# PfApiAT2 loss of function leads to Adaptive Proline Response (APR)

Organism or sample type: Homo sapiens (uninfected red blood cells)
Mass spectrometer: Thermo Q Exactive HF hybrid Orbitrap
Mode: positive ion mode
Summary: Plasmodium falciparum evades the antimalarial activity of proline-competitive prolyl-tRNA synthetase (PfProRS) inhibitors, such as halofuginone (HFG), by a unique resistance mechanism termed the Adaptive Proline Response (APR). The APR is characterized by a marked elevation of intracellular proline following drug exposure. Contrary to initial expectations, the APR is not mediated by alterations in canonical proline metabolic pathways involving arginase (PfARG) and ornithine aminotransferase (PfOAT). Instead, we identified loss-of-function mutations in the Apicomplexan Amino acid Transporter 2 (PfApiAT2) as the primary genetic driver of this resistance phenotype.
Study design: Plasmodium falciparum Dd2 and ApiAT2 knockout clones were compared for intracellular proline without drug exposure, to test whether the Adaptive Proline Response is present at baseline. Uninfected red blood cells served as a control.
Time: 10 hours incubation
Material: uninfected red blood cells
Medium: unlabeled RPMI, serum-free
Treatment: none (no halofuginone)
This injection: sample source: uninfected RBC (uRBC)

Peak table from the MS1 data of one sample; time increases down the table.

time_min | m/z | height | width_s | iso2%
2.06 | 673.284 | 6.3e5 | 4 | -
2.06 | 273.253 | 6.2e5 | 2 | -
2.06 | 453.368 | 5.9e5 | 2 | -
2.06 | 512.202 | 5.7e5 | 2 | -
2.06 | 184.133 | 5.5e5 | 2 | -
2.06 | 581.238 | 5.5e5 | 2 | -
2.06 | 359.123 | 5.2e5 | 2 | -
2.06 | 172.169 | 5.1e5 | 2 | -
2.06 | 389.133 | 5.1e5 | 5 | -
2.06 | 373.138 | 5.0e5 | 2 | -
2.06 | 407.144 | 4.9e5 | 2 | -
2.06 | 313.117 | 4.7e5 | 4 | -
2.06 | 464.180 | 4.7e5 | 3 | -
2.06 | 125.096 | 4.6e5 | 8 | -
2.06 | 476.263 | 4.5e5 | 2 | -
2.06 | 237.148 | 4.4e5 | 3 | -
2.06 | 240.086 | 4.3e5 | 3 | -
2.06 | 149.132 | 4.3e5 | 3 | -
2.06 | 526.218 | 4.3e5 | 2 | -
2.06 | 540.233 | 4.2e5 | 2 | -
2.06 | 583.254 | 4.1e5 | 2 | -
2.06 | 408.367 | 4.1e5 | 2 | -
2.06 | 317.149 | 4.0e5 | 5 | -
2.06 | 183.138 | 4.0e5 | 3 | -
2.06 | 194.081 | 3.9e5 | 2 | -
2.06 | 297.123 | 3.8e5 | 4 | -
2.06 | 207.138 | 3.8e5 | 4 | -
2.06 | 643.238 | 3.8e5 | 6 | -
2.06 | 482.191 | 3.8e5 | 2 | -
2.06 | 99.080 | 3.7e5 | 3 | -
2.06 | 298.273 | 3.7e5 | 2 | -
2.06 | 282.204 | 3.6e5 | 2 | -
2.06 | 165.127 | 3.4e5 | 3 | -
2.06 | 384.310 | 3.4e5 | 1 | -
2.06 | 436.186 | 3.3e5 | 2 | -
2.06 | 337.115 | 3.2e5 | 2 | -
2.06 | 452.181 | 3.2e5 | 5 | -
2.06 | 405.128 | 3.0e5 | 4 | -
2.06 | 263.221 | 3.0e5 | 2 | -
2.06 | 294.242 | 2.9e5 | 2 | -
2.06 | 480.212 | 2.9e5 | 2 | -
2.06 | 524.202 | 2.9e5 | 5 | -
2.06 | 137.132 | 2.8e5 | 2 | -
2.06 | 418.175 | 2.8e5 | 3 | -
2.06 | 177.127 | 2.7e5 | 5 | -
2.06 | 494.228 | 2.7e5 | 4 | -
2.06 | 615.243 | 2.7e5 | 4 | -
2.06 | 155.046 | 2.6e5 | 1 | -
2.06 | 143.106 | 2.6e5 | 4 | -
2.06 | 284.221 | 2.6e5 | 2 | -
2.06 | 151.075 | 2.4e5 | 5 | -
2.06 | 251.200 | 2.4e5 | 2 | -
2.06 | 217.162 | 2.4e5 | 1 | -
2.06 | 340.247 | 2.3e5 | 2 | -
2.06 | 382.294 | 2.3e5 | 2 | -
2.06 | 609.232 | 2.3e5 | 2 | -
2.06 | 307.190 | 2.3e5 | 4 | -
2.06 | 221.153 | 2.3e5 | 3 | -
2.06 | 266.172 | 2.2e5 | 2 | -
2.06 | 209.117 | 2.2e5 | 10 | -
2.06 | 361.138 | 2.8e6 | 2 | -
2.06 | 179.143 | 2.6e6 | 2 | -
2.06 | 350.304 | 1.6e6 | 3 | -
2.06 | 149.930 | 1.5e6 | 2 | -
2.06 | 147.931 | 1.5e6 | 2 | -
2.06 | 381.203 | 1.5e6 | 2 | 30
2.06 | 95.086 | 1.4e6 | 2 | -
2.06 | 268.226 | 1.4e6 | 2 | -
2.06 | 347.242 | 1.2e6 | 2 | -
2.06 | 438.378 | 1.2e6 | 2 | -
2.06 | 496.207 | 1.0e6 | 2 | -
2.06 | 155.106 | 9.8e5 | 3 | -
2.06 | 188.957 | 9.0e5 | 2 | -
2.06 | 367.208 | 8.8e5 | 3 | -
2.06 | 190.957 | 7.9e5 | 2 | -
2.06 | 240.195 | 7.6e5 | 2 | -
2.06 | 141.091 | 7.2e5 | 5 | -
2.06 | 512.415 | 6.7e5 | 2 | -
2.06 | 377.170 | 6.6e5 | 2 | -
2.06 | 372.346 | 6.4e5 | 2 | -
2.06 | 97.065 | 6.4e5 | 7 | -
2.06 | 312.252 | 6.4e5 | 2 | -
2.06 | 81.070 | 6.4e5 | 2 | -
2.06 | 317.112 | 6.2e5 | 3 | -
2.06 | 151.111 | 5.9e5 | 3 | -
2.06 | 311.221 | 5.6e5 | 2 | -
2.06 | 377.133 | 5.5e5 | 2 | -
2.06 | 169.122 | 5.1e5 | 3 | -
2.06 | 413.195 | 5.0e5 | 2 | -
2.06 | 139.111 | 4.8e5 | 5 | -
2.06 | 295.226 | 4.7e5 | 2 | -
2.06 | 258.206 | 4.4e5 | 2 | -
2.06 | 225.148 | 4.4e5 | 5 | -
2.06 | 375.118 | 4.2e5 | 2 | -
2.06 | 105.070 | 3.9e5 | 2 | -
2.06 | 313.237 | 3.9e5 | 2 | -
2.06 | 83.085 | 3.9e5 | 2 | -
2.06 | 149.096 | 3.8e5 | 4 | -
2.06 | 363.192 | 3.7e5 | 2 | -
2.06 | 165.091 | 3.6e5 | 8 | -
2.06 | 283.107 | 3.6e5 | 3 | -
2.06 | 238.216 | 3.5e5 | 2 | -
2.06 | 273.184 | 3.3e5 | 2 | -
2.06 | 182.081 | 3.2e5 | 3 | -
2.06 | 85.065 | 3.1e5 | 4 | -
2.06 | 498.186 | 3.0e5 | 2 | -
2.06 | 303.133 | 2.9e5 | 4 | -
2.06 | 377.044 | 2.9e5 | 2 | -
2.06 | 458.346 | 2.8e5 | 2 | -
2.06 | 225.185 | 2.8e5 | 3 | -
2.06 | 241.143 | 2.7e5 | 3 | -
2.06 | 408.258 | 2.6e5 | 3 | -
2.06 | 386.325 | 2.6e5 | 2 | -
2.06 | 502.373 | 2.5e5 | 2 | -
2.06 | 369.225 | 2.4e5 | 2 | -
2.06 | 353.047 | 2.4e5 | 2 | -
2.06 | 279.092 | 2.4e5 | 2 | -
2.06 | 443.169 | 2.3e5 | 2 | -
2.06 | 427.174 | 2.3e5 | 2 | -
2.06 | 295.190 | 2.3e5 | 5 | -
2.06 | 113.096 | 2.2e5 | 3 | -
2.06 | 351.216 | 2.2e5 | 4 | -
2.07 | 109.101 | 2.4e6 | 2 | -
2.07 | 256.096 | 2.1e6 | 2 | 35
2.07 | 212.091 | 1.9e6 | 4 | 10
2.07 | 181.026 | 1.6e6 | 2 | -
2.07 | 488.358 | 1.5e6 | 2 | -
2.07 | 468.389 | 1.5e6 | 2 | -
2.07 | 424.362 | 1.3e6 | 2 | -
2.07 | 528.233 | 1.3e6 | 2 | -
2.07 | 200.164 | 1.2e6 | 2 | -
2.07 | 444.331 | 1.1e6 | 2 | -
2.07 | 212.164 | 1.1e6 | 2 | -
2.07 | 328.320 | 1.1e6 | 2 | -
2.07 | 532.384 | 1.1e6 | 2 | -
2.07 | 229.179 | 1.1e6 | 2 | -
2.07 | 121.101 | 1.0e6 | 3 | -
2.07 | 306.242 | 1.0e6 | 2 | -
2.07 | 300.289 | 9.1e5 | 2 | -
2.07 | 700.571 | 8.8e5 | 2 | -
2.07 | 151.148 | 8.8e5 | 2 | -
2.07 | 482.404 | 8.8e5 | 2 | -
2.07 | 195.138 | 8.2e5 | 3 | -
2.07 | 109.065 | 8.1e5 | 3 | -
2.07 | 133.101 | 8.1e5 | 2 | -
2.07 | 167.106 | 7.4e5 | 6 | -
2.07 | 137.096 | 7.0e5 | 3 | -
2.07 | 210.112 | 6.8e5 | 2 | -
2.07 | 452.394 | 6.7e5 | 2 | -
2.07 | 363.309 | 6.6e5 | 2 | -
2.07 | 329.231 | 6.5e5 | 2 | -
2.07 | 215.164 | 6.4e5 | 2 | -
2.07 | 496.420 | 6.2e5 | 2 | -
2.07 | 319.128 | 6.1e5 | 2 | -
2.07 | 229.193 | 6.1e5 | 2 | -
2.07 | 390.284 | 6.0e5 | 2 | -
2.07 | 135.117 | 6.0e5 | 2 | -
2.07 | 153.091 | 5.9e5 | 7 | -
2.07 | 186.149 | 5.8e5 | 2 | -
2.07 | 129.091 | 5.7e5 | 2 | -
2.07 | 526.431 | 5.6e5 | 2 | -
2.07 | 682.559 | 5.5e5 | 2 | -
2.07 | 172.133 | 5.3e5 | 2 | -
2.07 | 198.052 | 5.3e5 | 2 | -
2.07 | 97.101 | 5.2e5 | 2 | -
2.07 | 147.116 | 5.0e5 | 2 | -
2.07 | 165.163 | 4.9e5 | 2 | -
2.07 | 153.054 | 4.9e5 | 2 | -
2.07 | 576.410 | 4.9e5 | 2 | -
2.07 | 127.075 | 4.8e5 | 3 | -
2.07 | 296.258 | 4.8e5 | 2 | -
2.07 | 199.169 | 4.5e5 | 2 | -
2.07 | 221.190 | 4.4e5 | 2 | -
2.07 | 181.122 | 4.3e5 | 6 | -
2.07 | 249.148 | 4.1e5 | 3 | -
2.07 | 182.154 | 3.9e5 | 2 | -
2.07 | 466.196 | 3.9e5 | 4 | -
2.07 | 540.446 | 3.9e5 | 2 | -
2.07 | 302.102 | 3.8e5 | 3 | -
2.07 | 547.519 | 3.8e5 | 2 | -
2.07 | 179.106 | 3.8e5 | 7 | -
2.07 | 349.139 | 3.8e5 | 2 | -
2.07 | 217.107 | 3.7e5 | 9 | -
2.07 | 208.169 | 3.4e5 | 2 | -
2.07 | 89.060 | 3.3e5 | 2 | -
2.07 | 325.200 | 3.2e5 | 3 | -
2.07 | 239.164 | 3.2e5 | 4 | -
2.07 | 584.472 | 3.1e5 | 2 | -
2.07 | 223.169 | 2.9e5 | 4 | -
2.07 | 363.154 | 2.9e5 | 2 | -
2.07 | 556.441 | 2.9e5 | 2 | -
2.07 | 347.123 | 2.8e5 | 6 | -
2.07 | 355.330 | 2.7e5 | 2 | -
2.07 | 227.164 | 2.7e5 | 4 | -
2.07 | 570.457 | 2.7e5 | 1 | -
2.07 | 224.164 | 2.5e5 | 2 | -
2.07 | 285.169 | 2.5e5 | 4 | -
2.07 | 538.519 | 2.3e5 | 3 | -
2.07 | 364.284 | 2.2e5 | 2 | -
2.07 | 265.143 | 2.2e5 | 6 | -
